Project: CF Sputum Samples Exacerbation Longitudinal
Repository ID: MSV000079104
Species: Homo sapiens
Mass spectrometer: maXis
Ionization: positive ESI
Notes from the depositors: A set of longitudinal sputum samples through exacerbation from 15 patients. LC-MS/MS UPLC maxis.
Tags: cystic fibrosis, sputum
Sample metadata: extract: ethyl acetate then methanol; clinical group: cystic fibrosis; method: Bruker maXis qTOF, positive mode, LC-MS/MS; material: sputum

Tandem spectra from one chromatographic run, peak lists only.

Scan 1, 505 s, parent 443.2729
{"data": [
  {"mz": 111.1082, "intensity": 117},
  {"mz": 112.9916, "intensity": 121},
  {"mz": 114.9676, "intensity": 111},
  {"mz": 131.0056, "intensity": 136},
  {"mz": 155.0290, "intensity": 157},
  {"mz": 164.9256, "intensity": 178},
  {"mz": 172.1126, "intensity": 111},
  {"mz": 177.0071, "intensity": 111},
  {"mz": 191.0395, "intensity": 111},
  {"mz": 211.1413, "intensity": 113},
  {"mz": 255.1299, "intensity": 134},
  {"mz": 267.1833, "intensity": 140},
  {"mz": 313.2216, "intensity": 121},
  {"mz": 323.2291, "intensity": 499},
  {"mz": 333.2129, "intensity": 138},
  {"mz": 339.2295, "intensity": 256},
  {"mz": 341.2403, "intensity": 999},
  {"mz": 342.2377, "intensity": 318},
  {"mz": 359.2531, "intensity": 624},
  {"mz": 360.2531, "intensity": 157},
  {"mz": 377.2542, "intensity": 220},
  {"mz": 382.2967, "intensity": 138}
]}

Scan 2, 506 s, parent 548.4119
{"data": [
  {"mz": 133.9734, "intensity": 238},
  {"mz": 137.1293, "intensity": 271},
  {"mz": 155.0142, "intensity": 229},
  {"mz": 198.0511, "intensity": 238},
  {"mz": 230.9281, "intensity": 257},
  {"mz": 256.1991, "intensity": 257},
  {"mz": 262.9226, "intensity": 215},
  {"mz": 290.9050, "intensity": 233},
  {"mz": 319.2984, "intensity": 219},
  {"mz": 341.2495, "intensity": 252},
  {"mz": 376.2543, "intensity": 285},
  {"mz": 376.3972, "intensity": 999},
  {"mz": 377.3994, "intensity": 462},
  {"mz": 385.2090, "intensity": 238},
  {"mz": 394.4104, "intensity": 443},
  {"mz": 417.3107, "intensity": 261},
  {"mz": 476.2301, "intensity": 219},
  {"mz": 477.8036, "intensity": 252},
  {"mz": 478.3614, "intensity": 294},
  {"mz": 528.4135, "intensity": 224},
  {"mz": 530.3962, "intensity": 327},
  {"mz": 531.4142, "intensity": 247}
]}

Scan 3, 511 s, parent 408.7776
{"data": [
  {"mz": 98.9768, "intensity": 340},
  {"mz": 104.1105, "intensity": 418},
  {"mz": 170.1989, "intensity": 294},
  {"mz": 181.0266, "intensity": 438},
  {"mz": 184.0745, "intensity": 359},
  {"mz": 185.0817, "intensity": 366},
  {"mz": 206.1566, "intensity": 320},
  {"mz": 264.2733, "intensity": 385},
  {"mz": 272.9394, "intensity": 340},
  {"mz": 294.9310, "intensity": 313},
  {"mz": 295.2089, "intensity": 764},
  {"mz": 296.2056, "intensity": 300},
  {"mz": 313.2085, "intensity": 999},
  {"mz": 314.2039, "intensity": 503},
  {"mz": 331.2200, "intensity": 464},
  {"mz": 335.1739, "intensity": 294},
  {"mz": 335.2031, "intensity": 294},
  {"mz": 339.2240, "intensity": 607},
  {"mz": 343.1913, "intensity": 509},
  {"mz": 367.2447, "intensity": 287},
  {"mz": 382.8923, "intensity": 287},
  {"mz": 402.2999, "intensity": 366}
]}

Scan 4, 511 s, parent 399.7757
{"data": [
  {"mz": 158.9615, "intensity": 233},
  {"mz": 162.9482, "intensity": 224},
  {"mz": 184.0732, "intensity": 196},
  {"mz": 188.9902, "intensity": 205},
  {"mz": 239.1629, "intensity": 237},
  {"mz": 242.0616, "intensity": 210},
  {"mz": 262.9212, "intensity": 260},
  {"mz": 295.2025, "intensity": 242},
  {"mz": 298.0976, "intensity": 255},
  {"mz": 313.2097, "intensity": 566},
  {"mz": 313.3625, "intensity": 237},
  {"mz": 321.2100, "intensity": 392},
  {"mz": 322.2069, "intensity": 228},
  {"mz": 331.2167, "intensity": 534},
  {"mz": 337.2101, "intensity": 224},
  {"mz": 338.1427, "intensity": 201},
  {"mz": 339.2228, "intensity": 999},
  {"mz": 343.2119, "intensity": 324},
  {"mz": 354.8717, "intensity": 246},
  {"mz": 363.2359, "intensity": 251},
  {"mz": 368.2332, "intensity": 214},
  {"mz": 397.1789, "intensity": 205}
]}

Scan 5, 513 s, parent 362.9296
{"data": [
  {"mz": 149.0223, "intensity": 541},
  {"mz": 158.9671, "intensity": 999},
  {"mz": 230.0669, "intensity": 551},
  {"mz": 231.0884, "intensity": 593},
  {"mz": 238.2220, "intensity": 354},
  {"mz": 250.1131, "intensity": 551},
  {"mz": 252.9886, "intensity": 541},
  {"mz": 264.1342, "intensity": 364},
  {"mz": 270.8916, "intensity": 375},
  {"mz": 295.0883, "intensity": 541},
  {"mz": 300.8860, "intensity": 520},
  {"mz": 310.9223, "intensity": 562},
  {"mz": 334.9117, "intensity": 520},
  {"mz": 337.8939, "intensity": 208},
  {"mz": 343.3004, "intensity": 385},
  {"mz": 360.2607, "intensity": 510},
  {"mz": 361.1830, "intensity": 416}
]}

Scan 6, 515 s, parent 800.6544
{"data": [
  {"mz": 125.0043, "intensity": 99},
  {"mz": 158.9640, "intensity": 95},
  {"mz": 184.0755, "intensity": 999},
  {"mz": 185.0736, "intensity": 174},
  {"mz": 186.0792, "intensity": 107},
  {"mz": 197.0441, "intensity": 100},
  {"mz": 281.1845, "intensity": 100},
  {"mz": 307.0810, "intensity": 88},
  {"mz": 339.2855, "intensity": 87},
  {"mz": 399.2202, "intensity": 111},
  {"mz": 604.5178, "intensity": 94},
  {"mz": 608.8610, "intensity": 94},
  {"mz": 650.7593, "intensity": 97},
  {"mz": 684.7242, "intensity": 111},
  {"mz": 727.5726, "intensity": 90},
  {"mz": 740.4753, "intensity": 119},
  {"mz": 749.5416, "intensity": 106},
  {"mz": 796.6714, "intensity": 88},
  {"mz": 797.5231, "intensity": 104},
  {"mz": 798.5251, "intensity": 88},
  {"mz": 798.6231, "intensity": 94},
  {"mz": 800.6446, "intensity": 102}
]}

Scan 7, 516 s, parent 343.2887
{"data": [
  {"mz": 105.0344, "intensity": 267},
  {"mz": 125.0155, "intensity": 256},
  {"mz": 140.9662, "intensity": 250},
  {"mz": 166.0623, "intensity": 285},
  {"mz": 175.0414, "intensity": 261},
  {"mz": 184.0761, "intensity": 999},
  {"mz": 185.0817, "intensity": 395},
  {"mz": 211.2194, "intensity": 209},
  {"mz": 234.9008, "intensity": 273},
  {"mz": 254.9328, "intensity": 343},
  {"mz": 256.2628, "intensity": 128},
  {"mz": 264.2689, "intensity": 488},
  {"mz": 265.2744, "intensity": 308},
  {"mz": 273.1795, "intensity": 290},
  {"mz": 297.0573, "intensity": 151},
  {"mz": 300.3698, "intensity": 180},
  {"mz": 301.2154, "intensity": 122},
  {"mz": 314.2121, "intensity": 203}
]}

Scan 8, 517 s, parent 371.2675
{"data": [
  {"mz": 106.9543, "intensity": 236},
  {"mz": 136.9289, "intensity": 236},
  {"mz": 155.0712, "intensity": 222},
  {"mz": 166.0572, "intensity": 244},
  {"mz": 180.9597, "intensity": 218},
  {"mz": 212.9323, "intensity": 222},
  {"mz": 222.9415, "intensity": 227},
  {"mz": 235.1266, "intensity": 218},
  {"mz": 258.0368, "intensity": 257},
  {"mz": 265.2804, "intensity": 240},
  {"mz": 274.9686, "intensity": 227},
  {"mz": 275.2524, "intensity": 262},
  {"mz": 290.9084, "intensity": 231},
  {"mz": 353.2576, "intensity": 240},
  {"mz": 361.2700, "intensity": 301},
  {"mz": 362.2655, "intensity": 724},
  {"mz": 362.7613, "intensity": 428},
  {"mz": 363.2700, "intensity": 279},
  {"mz": 368.4241, "intensity": 284},
  {"mz": 369.2077, "intensity": 240},
  {"mz": 369.4367, "intensity": 999},
  {"mz": 371.2729, "intensity": 279}
]}

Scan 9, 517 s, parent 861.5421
{"data": [
  {"mz": 90.9741, "intensity": 219},
  {"mz": 104.1084, "intensity": 258},
  {"mz": 380.7729, "intensity": 240},
  {"mz": 414.0525, "intensity": 169},
  {"mz": 440.2339, "intensity": 187},
  {"mz": 466.8565, "intensity": 180},
  {"mz": 522.5815, "intensity": 268},
  {"mz": 543.5255, "intensity": 222},
  {"mz": 603.5166, "intensity": 219},
  {"mz": 604.5569, "intensity": 201},
  {"mz": 612.8156, "intensity": 194},
  {"mz": 667.4882, "intensity": 247},
  {"mz": 723.7822, "intensity": 166},
  {"mz": 725.5624, "intensity": 999},
  {"mz": 726.5792, "intensity": 530},
  {"mz": 790.5810, "intensity": 328},
  {"mz": 790.6235, "intensity": 176},
  {"mz": 791.5739, "intensity": 318},
  {"mz": 794.5596, "intensity": 159},
  {"mz": 797.6491, "intensity": 176},
  {"mz": 802.6087, "intensity": 159},
  {"mz": 859.5375, "intensity": 162}
]}

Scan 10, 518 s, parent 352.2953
{"data": [
  {"mz": 109.1055, "intensity": 41},
  {"mz": 125.0014, "intensity": 64},
  {"mz": 166.0686, "intensity": 50},
  {"mz": 184.0752, "intensity": 999},
  {"mz": 184.1191, "intensity": 42},
  {"mz": 185.0766, "intensity": 177},
  {"mz": 224.1675, "intensity": 49},
  {"mz": 236.9275, "intensity": 49},
  {"mz": 256.2645, "intensity": 104},
  {"mz": 264.2717, "intensity": 745},
  {"mz": 265.2742, "intensity": 288},
  {"mz": 266.2782, "intensity": 51},
  {"mz": 293.1803, "intensity": 43},
  {"mz": 349.2294, "intensity": 41}
]}

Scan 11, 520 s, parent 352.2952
{"data": [
  {"mz": 125.0048, "intensity": 41},
  {"mz": 184.0754, "intensity": 999},
  {"mz": 185.0791, "intensity": 69},
  {"mz": 186.0822, "intensity": 58},
  {"mz": 239.2460, "intensity": 42},
  {"mz": 256.2645, "intensity": 75},
  {"mz": 264.2725, "intensity": 560},
  {"mz": 265.2733, "intensity": 169},
  {"mz": 266.2724, "intensity": 70}
]}

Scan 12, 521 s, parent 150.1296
{"data": [
  {"mz": 120.0818, "intensity": 198},
  {"mz": 134.0976, "intensity": 446},
  {"mz": 135.1059, "intensity": 999},
  {"mz": 136.1082, "intensity": 109},
  {"mz": 150.1285, "intensity": 154}
]}
